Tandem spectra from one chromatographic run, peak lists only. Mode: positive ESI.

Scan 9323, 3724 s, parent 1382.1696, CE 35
# > 60 %
1239.575, 1362.720
# 25–60 %
1096.206, 1338.317, 1363.765
# 5–25 %
1300.892

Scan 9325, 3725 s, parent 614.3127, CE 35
# > 60 %
595.723
# 25–60 %
596.513, 597.504
# 5–25 %
288.925, 293.072, 358.104, 360.155, 378.193, 445.250, 567.994, 569.389, 582.611, 586.227, 604.748

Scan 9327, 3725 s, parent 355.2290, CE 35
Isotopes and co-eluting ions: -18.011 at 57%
# > 60 %
326.405, 337.315
# 5–25 %
313.766, 319.128

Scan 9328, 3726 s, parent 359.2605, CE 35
# > 60 %
341.323
# 5–25 %
106.095, 323.308
# ≤ 5 %
312.285

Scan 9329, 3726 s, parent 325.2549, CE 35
# > 60 %
269.240
# 5–25 %
268.169, 307.160
# ≤ 5 %
247.313

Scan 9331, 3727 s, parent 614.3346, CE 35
# > 60 %
596.128
# 25–60 %
591.929, 597.255
# 5–25 %
206.221, 231.063, 351.382, 376.283, 390.168, 397.150, 554.172, 555.546, 568.035, 582.232, 599.599

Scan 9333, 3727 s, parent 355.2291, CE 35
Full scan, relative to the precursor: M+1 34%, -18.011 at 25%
# > 60 %
337.273
# 5–25 %
313.803
# ≤ 5 %
243.282

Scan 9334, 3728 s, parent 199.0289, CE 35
# > 60 %
157.928
# 25–60 %
82.973, 92.987, 97.078
# 5–25 %
68.991, 79.049, 80.968, 95.104, 100.052, 107.027, 111.009, 113.996, 121.082, 181.072

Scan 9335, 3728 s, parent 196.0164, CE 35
# > 60 %
138.078, 154.975
# 5–25 %
133.071, 139.080, 152.061, 172.808, 177.156, 178.058, 184.040
# ≤ 5 %
167.006

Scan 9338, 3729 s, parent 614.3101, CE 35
# > 60 %
595.728, 596.442
# 25–60 %
287.200, 400.158, 537.343, 554.258, 578.408, 597.157
# 5–25 %
254.874, 265.234, 526.265, 567.063, 568.402, 572.789

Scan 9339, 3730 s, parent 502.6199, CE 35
# > 60 %
484.273, 485.359
# 25–60 %
460.960
# 5–25 %
281.209, 352.116, 388.697, 400.284, 438.718, 443.875, 465.958, 467.247, 473.906, 474.897, 494.006

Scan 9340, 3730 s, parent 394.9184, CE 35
# > 60 %
377.407
# 5–25 %
300.087, 363.410

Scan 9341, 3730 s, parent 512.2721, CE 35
# > 60 %
494.266, 495.289
# 25–60 %
348.331, 374.747, 411.438, 450.864, 468.833, 471.088, 490.874
# 5–25 %
233.043, 251.296, 311.293, 424.420, 477.030

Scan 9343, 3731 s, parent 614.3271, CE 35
# > 60 %
595.566, 596.315
# 25–60 %
568.266, 597.404
# 5–25 %
242.978, 358.234, 422.379, 485.278, 509.304, 521.505, 545.793, 583.627, 586.014, 590.447

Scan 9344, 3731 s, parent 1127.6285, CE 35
# > 60 %
1100.998
# 25–60 %
1013.226, 1053.167
# 5–25 %
875.321, 898.814, 1073.135, 1086.126

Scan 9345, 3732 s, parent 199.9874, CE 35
# > 60 %
158.950

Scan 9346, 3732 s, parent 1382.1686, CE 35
# > 60 %
1235.118, 1355.111
# 25–60 %
1340.475
# 5–25 %
1009.108

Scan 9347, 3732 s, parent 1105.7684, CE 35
# > 60 %
776.336, 1063.665, 1071.325, 1092.062
# 25–60 %
1055.905, 1069.306

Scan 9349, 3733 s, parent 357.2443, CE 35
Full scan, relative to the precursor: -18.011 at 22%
# > 60 %
339.359
# 5–25 %
245.223, 321.260
# ≤ 5 %
314.357, 316.147

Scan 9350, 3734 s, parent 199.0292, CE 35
# > 60 %
157.921
# 25–60 %
82.961, 97.038
# 5–25 %
68.943, 81.111, 94.983, 100.109, 106.985, 111.110, 121.147, 125.080, 128.085, 163.204, 181.140

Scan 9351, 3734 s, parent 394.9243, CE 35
# > 60 %
377.331
# 25–60 %
376.444
# 5–25 %
297.197
# ≤ 5 %
348.272

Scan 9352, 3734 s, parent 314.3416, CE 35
# > 60 %
296.320
# 5–25 %
273.083

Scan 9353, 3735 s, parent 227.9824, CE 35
# > 60 %
186.965, 209.225
# 25–60 %
210.133
# 5–25 %
166.127, 175.222, 182.130, 199.222, 200.183, 207.184, 210.983
# ≤ 5 %
95.133, 149.025

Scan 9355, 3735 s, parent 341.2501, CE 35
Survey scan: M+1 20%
# > 60 %
323.242
# ≤ 5 %
247.307

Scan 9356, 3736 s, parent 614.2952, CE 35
# > 60 %
595.824
# 25–60 %
381.276, 594.825, 596.525
# 5–25 %
363.209, 461.746, 526.213, 559.305, 568.108, 570.220, 578.238, 578.875, 580.007, 597.543

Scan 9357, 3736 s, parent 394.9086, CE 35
# > 60 %
377.418
# 5–25 %
353.045, 375.717
# ≤ 5 %
351.816

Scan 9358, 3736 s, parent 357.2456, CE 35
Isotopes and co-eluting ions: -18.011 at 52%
# > 60 %
339.330
# 5–25 %
316.104, 321.241
# ≤ 5 %
314.310

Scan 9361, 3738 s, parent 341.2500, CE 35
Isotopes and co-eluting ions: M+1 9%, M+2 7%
# > 60 %
323.248
# ≤ 5 %
247.257

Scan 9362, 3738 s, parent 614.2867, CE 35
# > 60 %
595.512, 596.262, 597.188
# 25–60 %
568.471, 582.535, 590.199
# 5–25 %
308.385, 315.112, 396.355, 407.766, 556.252, 569.385, 578.264, 605.474

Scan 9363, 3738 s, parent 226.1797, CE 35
# > 60 %
208.077
# 5–25 %
180.138

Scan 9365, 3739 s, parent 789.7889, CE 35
# > 60 %
771.442, 772.507
# 25–60 %
685.333, 725.613
# 5–25 %
507.227, 627.404, 693.670, 732.569, 742.703, 744.355, 749.567, 763.626, 767.913, 770.149

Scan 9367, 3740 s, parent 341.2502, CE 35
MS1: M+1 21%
# > 60 %
323.395
# ≤ 5 %
247.284

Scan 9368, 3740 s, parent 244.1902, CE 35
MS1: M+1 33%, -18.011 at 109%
# > 60 %
226.154

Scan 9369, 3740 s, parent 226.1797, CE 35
# > 60 %
208.091
# 5–25 %
180.136

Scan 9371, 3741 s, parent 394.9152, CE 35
# > 60 %
377.309
# 5–25 %
375.720

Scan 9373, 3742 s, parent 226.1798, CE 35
# > 60 %
208.087
# ≤ 5 %
180.190

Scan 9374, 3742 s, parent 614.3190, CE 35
# > 60 %
596.229
# 25–60 %
340.012, 595.348, 596.921
# 5–25 %
313.247, 327.256, 339.179, 375.459, 403.342, 521.166, 525.662, 551.835, 567.854, 578.429

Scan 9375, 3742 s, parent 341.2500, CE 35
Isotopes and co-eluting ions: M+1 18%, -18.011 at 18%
# > 60 %
325.342

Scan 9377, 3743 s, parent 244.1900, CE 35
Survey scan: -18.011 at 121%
# > 60 %
226.162

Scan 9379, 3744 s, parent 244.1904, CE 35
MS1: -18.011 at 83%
# > 60 %
226.139

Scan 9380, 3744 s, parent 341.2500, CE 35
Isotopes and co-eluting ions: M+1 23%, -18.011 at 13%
# > 60 %
325.321
# ≤ 5 %
307.200

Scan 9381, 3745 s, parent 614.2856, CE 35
# > 60 %
595.645, 596.404
# 25–60 %
577.806, 581.567, 597.285
# 5–25 %
465.020, 510.833, 514.543, 530.135, 538.476, 553.172, 568.723, 578.715, 604.904

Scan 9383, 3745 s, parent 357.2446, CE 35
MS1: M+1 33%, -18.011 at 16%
# > 60 %
339.329
# 5–25 %
314.321, 315.875, 321.316
# ≤ 5 %
245.248, 296.352, 340.396

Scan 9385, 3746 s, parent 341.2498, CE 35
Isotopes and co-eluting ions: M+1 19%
# > 60 %
325.327
# 5–25 %
314.359
# ≤ 5 %
307.268

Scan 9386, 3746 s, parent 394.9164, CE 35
# > 60 %
377.367
# 25–60 %
376.376
# ≤ 5 %
337.216

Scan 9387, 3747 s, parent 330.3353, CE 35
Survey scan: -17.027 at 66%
# > 60 %
105.916, 286.328
# 25–60 %
102.037, 270.121, 289.344
# 5–25 %
246.263, 253.126, 253.913, 282.154, 294.326, 298.301, 300.930, 302.351, 307.362

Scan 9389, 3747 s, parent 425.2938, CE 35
# > 60 %
407.241
# 5–25 %
267.187, 285.031, 323.145, 365.243, 366.913, 369.153, 379.224, 389.332, 408.443
# ≤ 5 %
397.262

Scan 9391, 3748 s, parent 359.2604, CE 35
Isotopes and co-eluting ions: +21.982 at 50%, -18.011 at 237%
# > 60 %
340.377, 341.325
# ≤ 5 %
323.256

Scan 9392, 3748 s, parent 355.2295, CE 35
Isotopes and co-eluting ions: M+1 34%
# > 60 %
326.381, 337.148
# 5–25 %
313.860, 319.375

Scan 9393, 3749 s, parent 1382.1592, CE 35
# > 60 %
1054.353, 1096.096
# 25–60 %
641.606, 1223.248
# 5–25 %
1382.169

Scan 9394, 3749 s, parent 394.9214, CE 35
# > 60 %
377.375
# 25–60 %
376.415

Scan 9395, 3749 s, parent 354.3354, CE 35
# > 60 %
326.383
# 5–25 %
336.345
# ≤ 5 %
313.140

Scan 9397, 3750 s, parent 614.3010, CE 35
# > 60 %
596.294
# 25–60 %
567.922, 570.822, 597.396
# 5–25 %
304.754, 317.729, 409.412, 453.726, 456.977, 553.431, 573.676, 578.405, 582.256, 595.453

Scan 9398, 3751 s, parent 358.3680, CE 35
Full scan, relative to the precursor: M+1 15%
# > 60 %
340.371
# 5–25 %
317.153

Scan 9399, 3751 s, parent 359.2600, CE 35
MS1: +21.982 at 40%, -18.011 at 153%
# > 60 %
102.114, 106.052, 323.365
# 25–60 %
245.006, 251.233, 285.088, 286.304, 299.212, 313.320, 318.000
# 5–25 %
107.058, 275.090, 316.987, 322.239

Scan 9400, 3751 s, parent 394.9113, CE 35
# > 60 %
376.779, 377.402
# 5–25 %
353.287
# ≤ 5 %
337.250, 349.251

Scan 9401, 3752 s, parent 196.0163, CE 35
# > 60 %
138.062, 154.937
# 5–25 %
124.101, 139.054, 151.155, 151.984, 153.135, 177.134, 178.163, 184.195

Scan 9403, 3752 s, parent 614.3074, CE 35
# > 60 %
595.581, 596.406, 597.437
# 25–60 %
526.139, 578.111, 578.743
# 5–25 %
307.368, 308.875, 402.317, 439.429, 582.914, 586.872, 604.155, 604.768

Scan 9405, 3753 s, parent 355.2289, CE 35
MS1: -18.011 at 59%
# > 60 %
326.381, 337.291
# 5–25 %
313.816
# ≤ 5 %
319.266

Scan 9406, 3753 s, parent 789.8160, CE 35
# > 60 %
745.033, 771.806
# 25–60 %
433.419, 655.332, 679.874, 757.358, 766.350, 780.911
# 5–25 %
411.109, 610.372, 644.308, 753.580, 754.560, 768.665

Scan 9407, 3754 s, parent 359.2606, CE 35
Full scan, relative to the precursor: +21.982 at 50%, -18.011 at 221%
# > 60 %
341.338
# 5–25 %
296.290, 323.112
# ≤ 5 %
106.115, 313.283

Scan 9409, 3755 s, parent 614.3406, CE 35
# > 60 %
595.677, 596.518
# 25–60 %
568.085, 570.413, 597.391
# 5–25 %
286.701, 404.367, 455.423, 525.563, 531.672, 555.683, 573.832, 600.181, 605.799

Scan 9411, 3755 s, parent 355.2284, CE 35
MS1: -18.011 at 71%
# > 60 %
337.295
# 25–60 %
327.396
# 5–25 %
313.748
# ≤ 5 %
319.182, 331.291

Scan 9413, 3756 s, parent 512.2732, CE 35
# > 60 %
494.329
# 25–60 %
476.430, 491.568, 495.368
# 5–25 %
261.201, 286.991, 313.251, 323.141, 456.420, 470.920, 475.233, 478.291, 483.702, 503.081

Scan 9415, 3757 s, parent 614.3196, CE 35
# > 60 %
596.521
# 25–60 %
586.748, 595.776, 597.503, 598.753
# 5–25 %
280.899, 456.207, 471.850, 479.337, 551.431, 565.165, 570.575, 585.687, 605.845

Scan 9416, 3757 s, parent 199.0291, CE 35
# > 60 %
157.925
# 25–60 %
81.062, 82.997, 95.021, 97.007, 107.081
# 5–25 %
69.063, 92.978, 100.070, 111.073, 121.007, 128.104, 163.126, 181.203

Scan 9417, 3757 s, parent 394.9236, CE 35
# > 60 %
377.392
# 25–60 %
376.321
# 5–25 %
354.048

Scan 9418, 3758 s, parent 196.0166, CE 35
# > 60 %
138.066, 154.853
# 5–25 %
124.016, 136.134, 139.106, 151.848, 177.128, 178.090, 184.136
# ≤ 5 %
113.040

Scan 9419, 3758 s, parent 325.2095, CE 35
# > 60 %
268.159, 269.251
# 5–25 %
247.288, 307.208

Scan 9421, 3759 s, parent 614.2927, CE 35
# > 60 %
595.412, 596.422, 597.359
# 25–60 %
568.763
# 5–25 %
309.132, 463.263, 465.828, 507.413, 521.052, 529.076, 569.645, 571.851, 576.137, 605.395

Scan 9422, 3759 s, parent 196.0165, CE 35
# > 60 %
138.118, 154.879
# 5–25 %
110.101, 123.940, 139.086, 152.048, 153.114, 173.002, 177.218, 178.134, 183.778

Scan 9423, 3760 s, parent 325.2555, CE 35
# > 60 %
269.187
# 25–60 %
307.210
# 5–25 %
268.169
# ≤ 5 %
247.311

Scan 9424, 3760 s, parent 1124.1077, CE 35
# > 60 %
892.428, 992.423
# 25–60 %
449.253, 658.299, 778.395, 867.093, 991.047, 1105.601
# 5–25 %
447.279, 891.211, 1043.127

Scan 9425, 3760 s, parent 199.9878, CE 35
# > 60 %
158.957

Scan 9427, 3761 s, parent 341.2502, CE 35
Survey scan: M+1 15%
# > 60 %
323.247
# ≤ 5 %
247.159, 305.285

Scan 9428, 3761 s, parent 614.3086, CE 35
# > 60 %
595.269, 596.251
# 25–60 %
597.284
# 5–25 %
491.280, 502.933, 509.267, 538.724, 554.372, 554.974, 567.654, 569.952, 579.462, 598.496, 604.835

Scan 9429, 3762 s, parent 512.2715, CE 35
# > 60 %
494.290
# 25–60 %
470.790, 493.538, 495.375
# 5–25 %
255.029, 293.287, 353.030, 362.359, 387.734, 390.974, 418.720, 453.423, 459.320, 476.924

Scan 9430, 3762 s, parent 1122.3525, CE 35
# > 60 %
990.115
# 25–60 %
878.058
# 5–25 %
514.302, 566.045, 767.106, 778.134, 879.114, 890.019, 891.447, 991.223, 1103.769

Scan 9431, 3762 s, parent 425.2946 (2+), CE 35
# > 60 %
407.461
# 25–60 %
379.175, 406.677
# 5–25 %
174.933, 193.117, 235.171, 289.492, 329.210, 365.077, 367.355, 383.828, 389.241, 397.561, 408.350

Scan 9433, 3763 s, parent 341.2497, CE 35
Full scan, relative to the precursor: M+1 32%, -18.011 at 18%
# > 60 %
323.257
# ≤ 5 %
247.241

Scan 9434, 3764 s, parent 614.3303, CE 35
# > 60 %
596.416
# 25–60 %
567.422, 595.624
# 5–25 %
316.916, 468.083, 479.076, 508.495, 555.242, 568.837, 579.252, 584.598, 590.166, 597.366, 604.552

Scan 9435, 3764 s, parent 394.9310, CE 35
# > 60 %
377.268
# 5–25 %
376.304

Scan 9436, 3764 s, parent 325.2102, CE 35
# > 60 %
268.156, 269.266
# 5–25 %
307.195
# ≤ 5 %
247.236

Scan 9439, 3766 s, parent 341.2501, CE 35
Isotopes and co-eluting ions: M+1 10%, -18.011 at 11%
# > 60 %
323.296
# 5–25 %
322.665

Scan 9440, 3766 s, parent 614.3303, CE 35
# > 60 %
595.370, 596.306
# 25–60 %
517.597, 555.210, 578.028, 597.192
# 5–25 %
339.345, 391.684, 476.506, 501.691, 508.701, 537.237, 543.094, 554.213

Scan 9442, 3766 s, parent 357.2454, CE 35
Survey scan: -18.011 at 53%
# > 60 %
339.301
# 5–25 %
315.989, 321.334
# ≤ 5 %
314.390

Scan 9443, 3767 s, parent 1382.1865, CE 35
# > 60 %
1317.528, 1354.604, 1355.479, 1365.531
# 25–60 %
1304.295, 1358.507, 1377.294

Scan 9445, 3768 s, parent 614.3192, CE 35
# > 60 %
553.317, 596.611
# 25–60 %
463.246, 568.385, 578.283, 579.164, 595.435
# 5–25 %
309.073, 316.204, 354.801, 393.328, 570.643, 571.711, 597.693

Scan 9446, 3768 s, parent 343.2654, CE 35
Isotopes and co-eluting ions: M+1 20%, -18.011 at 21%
# > 60 %
325.351
# ≤ 5 %
307.277

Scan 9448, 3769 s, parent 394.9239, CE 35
# > 60 %
377.435
# 5–25 %
353.283
# ≤ 5 %
255.241

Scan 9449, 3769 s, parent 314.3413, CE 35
# > 60 %
296.335
# 25–60 %
286.346
# 5–25 %
272.954

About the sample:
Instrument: LTQ-FT (Thermo Fisher Scientific)
Sample: blank injection
Study: LC-MS analysis of parsley
Repository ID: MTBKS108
